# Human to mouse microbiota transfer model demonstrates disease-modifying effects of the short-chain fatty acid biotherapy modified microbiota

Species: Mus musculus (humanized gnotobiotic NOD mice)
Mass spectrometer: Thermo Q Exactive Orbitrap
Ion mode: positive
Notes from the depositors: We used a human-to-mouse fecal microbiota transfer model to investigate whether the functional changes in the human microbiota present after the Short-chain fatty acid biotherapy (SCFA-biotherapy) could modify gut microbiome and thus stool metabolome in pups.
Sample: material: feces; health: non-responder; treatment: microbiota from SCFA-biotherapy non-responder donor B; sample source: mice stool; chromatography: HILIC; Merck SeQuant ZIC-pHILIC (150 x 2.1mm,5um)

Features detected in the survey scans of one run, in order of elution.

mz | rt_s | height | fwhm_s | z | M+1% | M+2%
351.1764 | 965 | 3.8e6 | 49 | - | - | -
319.1618 | 965 | 3.7e6 | 18 | 1 | 15 | -
289.1148 | 965 | 2.7e6 | 18 | - | - | -
337.1983 | 965 | 1.8e6 | 34 | - | - | -
271.1288 | 965 | 1.7e6 | 15 | - | - | -
278.1869 | 965 | 1.3e6 | 22 | - | - | -
351.2126 | 966 | 5.6e6 | 36 | 1 | 19 | -
233.1502 | 966 | 2.8e6 | 15 | 1 | 14 | -
285.1438 | 966 | 1.3e6 | 11 | - | - | -
335.1582 | 966 | 1.2e6 | 34 | - | - | -
398.1919 | 966 | 1.1e6 | 18 | - | - | -
310.1767 | 967 | 1.1e6 | 21 | - | - | -
417.1865 | 968 | 3.0e6 | 27 | - | - | -
248.0883 | 968 | 1.8e6 | 12 | - | - | -
314.1833 | 968 | 1.4e6 | 18 | - | - | -
376.1825 | 969 | 2.9e6 | 56 | - | - | -
279.1707 | 969 | 1.7e6 | 42 | 1 | 24 | -
261.1447 | 970 | 1.5e6 | 15 | - | - | -
192.1389 | 970 | 1.4e6 | 89 | - | - | -
291.1544 | 971 | 1.6e6 | 19 | - | - | -
288.0758 | 971 | 1.4e6 | 15 | - | - | -
437.1880 | 971 | 1.2e6 | 19 | - | - | -
221.0774 | 973 | 1.3e6 | 17 | - | - | -
272.1357 | 974 | 5.5e6 | 15 | 1 | 12 | 6
407.2294 | 974 | 1.5e6 | 19 | 1 | 26 | -
361.1595 | 975 | 3.8e6 | 18 | 1 | 24 | -
343.1611 | 975 | 1.5e6 | 21 | - | - | -
334.1614 | 976 | 4.5e6 | 19 | - | - | -
98.0602 | 976 | 4.0e6 | 14 | - | - | -
338.1833 | 976 | 1.1e6 | 15 | - | - | -
304.1873 | 977 | 4.3e6 | 13 | - | - | -
345.1063 | 977 | 1.3e6 | 21 | - | - | -
237.6196 | 977 | 1.1e6 | 18 | - | - | -
395.2022 | 978 | 1.3e6 | 18 | - | - | -
172.0722 | 978 | 1.2e6 | 16 | - | - | -
289.1630 | 978 | 1.2e6 | 7 | - | - | -
271.1408 | 979 | 5.5e6 | 16 | - | - | -
197.0984 | 979 | 2.5e6 | 17 | - | - | -
456.2143 | 980 | 1.2e6 | 31 | - | - | -
309.1295 | 981 | 2.4e6 | 21 | - | - | -
271.6422 | 982 | 1.7e6 | 16 | - | - | -
285.1569 | 982 | 1.4e6 | 18 | - | - | -
262.1518 | 983 | 3.1e6 | 17 | - | - | -
264.0720 | 983 | 2.0e6 | 14 | - | - | -
234.1455 | 984 | 1.6e6 | 13 | - | - | -
317.1462 | 985 | 4.3e6 | 18 | - | - | -
327.1067 | 985 | 3.6e6 | 16 | 1 | 14 | -
278.0878 | 985 | 1.7e6 | 23 | - | - | -
304.1618 | 986 | 2.1e6 | 13 | 1 | 19 | -
239.1507 | 987 | 1.6e6 | 34 | - | - | -
416.2156 | 987 | 1.4e6 | 23 | - | - | -
261.0488 | 988 | 1.7e6 | 16 | - | - | -
296.1346 | 988 | 1.5e6 | 39 | - | - | -
219.0980 | 988 | 1.4e6 | 11 | - | - | -
267.1348 | 988 | 1.1e6 | 12 | - | - | -
300.0961 | 988 | 4.6e6 | 14 | - | - | -
531.2687 | 988 | 2.5e6 | 29 | - | - | -
325.1610 | 988 | 1.4e6 | 23 | - | - | -
404.2147 | 989 | 3.3e6 | 32 | 1 | 22 | -
361.1849 | 989 | 1.5e6 | 12 | - | - | -
234.1090 | 989 | 1.4e6 | 20 | - | - | -
94.9298 | 990 | 3.9e6 | 20 | - | - | -
263.1607 | 992 | 4.3e6 | 17 | - | - | -
335.1012 | 992 | 1.3e6 | 12 | - | - | -
377.1551 | 993 | 3.4e6 | 15 | 1 | 18 | -
329.0982 | 993 | 2.6e6 | 15 | 1 | 19 | -
370.2167 | 993 | 1.7e6 | 14 | - | - | -
205.0825 | 993 | 1.4e6 | 14 | - | - | -
148.0972 | 995 | 2.1e6 | 53 | - | - | -
366.1881 | 995 | 1.8e6 | 25 | - | - | -
204.1348 | 995 | 1.5e6 | 17 | - | - | -
301.1165 | 996 | 1.2e6 | 13 | - | - | -
246.1277 | 997 | 1.1e6 | 16 | - | - | -
303.1701 | 998 | 1.1e6 | 34 | - | - | -
349.1246 | 999 | 1.1e6 | 19 | - | - | -
522.2037 | 1000 | 3.3e6 | 40 | - | - | -
329.1565 | 1000 | 2.7e6 | 39 | - | - | -
372.1145 | 1000 | 2.0e6 | 22 | 1 | 17 | -
543.1335 | 1000 | 1.9e6 | 35 | - | - | -
350.1457 | 1000 | 1.8e6 | 35 | - | - | -
407.2293 | 1001 | 1.6e6 | 19 | 1 | 22 | -
230.6118 | 1002 | 1.8e6 | 18 | 2 | 28 | -
285.1814 | 1002 | 1.8e6 | 38 | - | - | -
393.2138 | 1003 | 1.9e6 | 17 | - | - | -
96.9279 | 1003 | 1.1e6 | 37 | - | - | -
160.9018 | 1004 | 3.8e6 | 45 | - | - | -
471.2199 | 1004 | 1.3e6 | 28 | - | - | -
362.6382 | 1004 | 1.2e6 | 12 | - | - | -
249.1450 | 1005 | 6.1e6 | 27 | 1 | 14 | -
403.2557 | 1007 | 2.4e6 | 15 | 1 | 25 | -
132.1022 | 1008 | 4.7e6 | 27 | 1 | 7 | -
310.1762 | 1008 | 1.1e6 | 12 | - | - | -
94.9298 | 1009 | 5.3e6 | 24 | - | - | -
257.0904 | 1009 | 3.3e6 | 13 | - | - | -
308.1716 | 1009 | 1.3e6 | 21 | - | - | -
205.1191 | 1010 | 1.3e6 | 20 | - | - | -
146.1655 | 1011 | 3.4e6 | 147 | - | - | -
202.6336 | 1011 | 1.7e6 | 16 | - | - | -
275.0767 | 1011 | 1.2e6 | 14 | - | - | -
218.0431 | 1011 | 4.0e6 | 46 | - | - | -
463.2046 | 1011 | 2.3e6 | 86 | - | - | -
178.8740 | 1011 | 1.6e6 | 39 | - | - | -
247.1048 | 1012 | 1.8e6 | 13 | - | - | -
144.0659 | 1013 | 4.2e6 | 49 | - | - | -
347.2292 | 1013 | 2.1e6 | 16 | - | - | -
320.1097 | 1014 | 2.2e6 | 18 | - | - | -
272.6584 | 1015 | 1.2e6 | 37 | - | - | -
163.0800 | 1017 | 2.2e6 | 46 | - | - | -
437.2402 | 1018 | 1.4e6 | 21 | - | - | -
717.4678 | 1019 | 1.6e6 | 67 | - | - | -
287.1009 | 1019 | 1.5e6 | 15 | - | - | -
388.2075 | 1019 | 1.1e6 | 18 | - | - | -
584.1595 | 1020 | 2.4e6 | 29 | 1 | 31 | -
505.2520 | 1021 | 1.4e6 | 19 | - | - | -
495.2308 | 1021 | 1.3e6 | 17 | - | - | -
563.2292 | 1021 | 1.2e6 | 23 | - | - | -
491.3003 | 1022 | 2.8e6 | 55 | 1 | 36 | -
420.1974 | 1022 | 1.9e6 | 14 | 1 | 44 | -
227.1143 | 1022 | 1.2e6 | 17 | - | - | -
273.1572 | 1022 | 1.1e6 | 19 | - | - | -
319.2006 | 1023 | 3.6e6 | 14 | - | - | -
190.1192 | 1023 | 1.4e6 | 15 | - | - | -
426.1988 | 1023 | 1.1e6 | 6 | - | - | -
265.1299 | 1024 | 5.7e6 | 22 | 1 | 10 | -
327.1476 | 1024 | 3.1e6 | 20 | 1 | 21 | -
323.1562 | 1024 | 1.5e6 | 13 | - | - | -
287.1428 | 1024 | 1.4e6 | 25 | - | - | -
397.0722 | 1024 | 1.1e6 | 15 | - | - | -
399.2251 | 1025 | 3.0e6 | 15 | - | - | -
363.1514 | 1025 | 2.3e6 | 16 | 1 | 25 | -
319.2121 | 1025 | 1.7e6 | 16 | - | - | -
233.1500 | 1025 | 1.4e6 | 20 | - | - | -
490.1803 | 1025 | 1.3e6 | 18 | - | - | -
379.1003 | 1026 | 2.9e6 | 16 | - | - | -
369.1779 | 1026 | 1.3e6 | 20 | - | - | -
453.2311 | 1026 | 1.3e6 | 11 | - | - | -
530.2505 | 1026 | 1.3e6 | 18 | - | - | -
204.1348 | 1026 | 1.2e6 | 16 | - | - | -
675.2700 | 1027 | 3.6e6 | 11 | 1 | 39 | -
491.2382 | 1027 | 2.1e6 | 18 | - | - | -
449.2401 | 1027 | 2.1e6 | 26 | - | - | -
279.1556 | 1027 | 2.0e6 | 32 | - | - | -
345.1645 | 1027 | 1.9e6 | 15 | - | - | -
396.0756 | 1027 | 1.1e6 | 14 | - | - | -
638.3186 | 1028 | 3.0e6 | 12 | 1 | 24 | -
659.2960 | 1028 | 1.2e6 | 10 | - | - | -
362.1689 | 1029 | 1.8e6 | 20 | - | - | -
377.1306 | 1029 | 1.2e6 | 18 | - | - | -
423.1357 | 1029 | 1.2e6 | 22 | - | - | -
349.1360 | 1030 | 5.7e6 | 15 | - | - | -
293.1713 | 1030 | 3.5e6 | 16 | - | - | -
326.0495 | 1030 | 3.2e6 | 111 | - | - | -
319.2235 | 1030 | 2.7e6 | 12 | - | - | -
319.0882 | 1030 | 2.3e6 | 11 | 1 | 31 | -
516.2051 | 1030 | 1.8e6 | 15 | - | - | -
301.0436 | 1030 | 1.6e6 | 14 | - | - | -
322.1692 | 1030 | 1.2e6 | 13 | - | - | -
335.1566 | 1033 | 2.9e6 | 16 | - | - | -
102.1279 | 1033 | 1.1e6 | 26 | - | - | -
390.1991 | 1034 | 2.8e6 | 18 | - | - | -
272.1360 | 1034 | 2.7e6 | 17 | - | - | -
146.1543 | 1034 | 2.6e6 | 25 | - | - | -
521.2462 | 1034 | 1.6e6 | 16 | 1 | 30 | -
216.6143 | 1034 | 1.5e6 | 14 | - | - | -
209.1395 | 1035 | 1.1e6 | 15 | - | - | -
222.1089 | 1036 | 2.5e6 | 14 | - | - | -
684.2559 | 1036 | 2.0e6 | 40 | - | - | -
350.1197 | 1038 | 1.1e6 | 12 | - | - | -
365.1675 | 1039 | 2.7e6 | 20 | 1 | 19 | -
453.2066 | 1039 | 2.3e6 | 39 | - | - | -
256.1745 | 1039 | 1.1e6 | 48 | - | - | -
387.1617 | 1039 | 1.1e6 | 20 | - | - | -
405.1967 | 1039 | 1.1e6 | 20 | - | - | -
344.1564 | 1040 | 3.1e6 | 16 | - | - | -
326.1451 | 1040 | 1.7e6 | 33 | - | - | -
352.1146 | 1040 | 1.4e6 | 15 | 1 | 33 | -
347.1226 | 1041 | 1.7e6 | 18 | - | - | -
278.0876 | 1041 | 1.3e6 | 20 | - | - | -
425.2144 | 1042 | 2.6e6 | 18 | - | - | -
413.1229 | 1044 | 1.8e6 | 15 | - | - | -
358.1690 | 1044 | 1.3e6 | 24 | - | - | -
422.1702 | 1046 | 1.9e6 | 27 | - | - | -
317.1465 | 1046 | 1.2e6 | 28 | - | - | -
400.2081 | 1047 | 1.7e6 | 16 | - | - | -
383.1237 | 1049 | 2.9e6 | 17 | - | - | -
329.1570 | 1049 | 2.7e6 | 15 | 1 | 17 | -
330.0939 | 1049 | 2.2e6 | 16 | 1 | 15 | -
277.1759 | 1049 | 1.9e6 | 38 | - | - | -
299.1723 | 1052 | 1.7e6 | 22 | - | - | -
200.0560 | 1052 | 1.1e6 | 22 | - | - | -
216.6491 | 1053 | 2.3e6 | 15 | 2 | 15 | -
198.1131 | 1054 | 1.3e6 | 44 | - | - | -
160.0972 | 1055 | 2.9e6 | 41 | - | - | -
277.1039 | 1055 | 1.7e6 | 15 | - | - | -
178.1079 | 1056 | 1.4e6 | 35 | - | - | -
359.2176 | 1056 | 1.7e6 | 47 | - | - | -
346.1766 | 1057 | 2.2e6 | 30 | 1 | 21 | -
741.7741 | 1059 | 1.4e6 | 23 | - | - | -
243.0745 | 1060 | 2.3e6 | 13 | - | - | -
195.1238 | 1060 | 1.7e6 | 17 | 2 | 25 | -
